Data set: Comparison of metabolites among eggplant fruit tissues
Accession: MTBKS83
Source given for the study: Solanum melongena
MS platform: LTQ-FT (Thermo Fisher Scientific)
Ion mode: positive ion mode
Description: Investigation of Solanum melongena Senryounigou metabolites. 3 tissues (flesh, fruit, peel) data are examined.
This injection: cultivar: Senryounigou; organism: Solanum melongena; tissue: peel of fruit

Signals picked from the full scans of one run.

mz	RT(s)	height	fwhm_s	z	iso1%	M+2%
235.180	2048	1.5e4	21	-	-	-
714.552	2066	3.4e4	301	-	-	-
694.401	2066	1.3e4	11	1	42	-
677.375	2066	6.9e3	11	1	35	-
714.518	2069	5.4e3	296	1	48	-
715.556	2082	1.9e4	293	-	-	-
238.135	2097	4.4e3	7	2	49	-
609.281	2100	3.3e4	374	1	23	5
235.180	2100	1.8e4	49	-	-	-
380.032	2100	9.1e3	232	-	-	-
476.277	2102	2.5e5	11	1	22	3
476.262	2102	3.5e4	11	1	11	-
951.547	2102	2.6e4	11	1	47	-
238.135	2102	1.2e4	13	2	18	-
238.137	2102	1.2e4	9	2	18	-
238.139	2102	6.3e3	11	-	-	-
477.265	2102	5.9e3	13	-	-	-
1189.821	2102	5.8e3	13	1	69	-
235.181	2104	1.2e4	9	1	19	-
520.267	2104	9.7e3	16	1	42	-
477.289	2104	6.8e3	16	1	15	-
476.302	2104	5.4e3	23	1	36	19
577.278	2111	6.5e3	15	-	-	-
595.288	2113	2.0e4	15	1	16	-
612.315	2113	8.4e3	15	1	43	-
485.287	2118	5.6e3	26	1	19	-
235.181	2129	1.3e4	11	-	-	-
716.559	2131	5.0e3	265	-	-	-
476.277	2142	3.4e4	12	1	24	-
476.262	2142	4.6e3	12	-	-	-
476.294	2142	4.4e3	12	-	-	-
696.417	2154	2.2e4	13	1	31	-
679.390	2154	1.9e4	13	1	57	-
661.380	2154	6.6e3	13	-	-	-
235.180	2168	1.6e4	108	-	-	-
235.181	2187	1.2e4	11	-	-	-
235.181	2221	1.4e4	10	-	-	-
259.164	2234	2.0e4	11	-	-	-
259.168	2234	6.7e3	17	2	25	-
259.660	2234	5.8e3	15	-	-	-
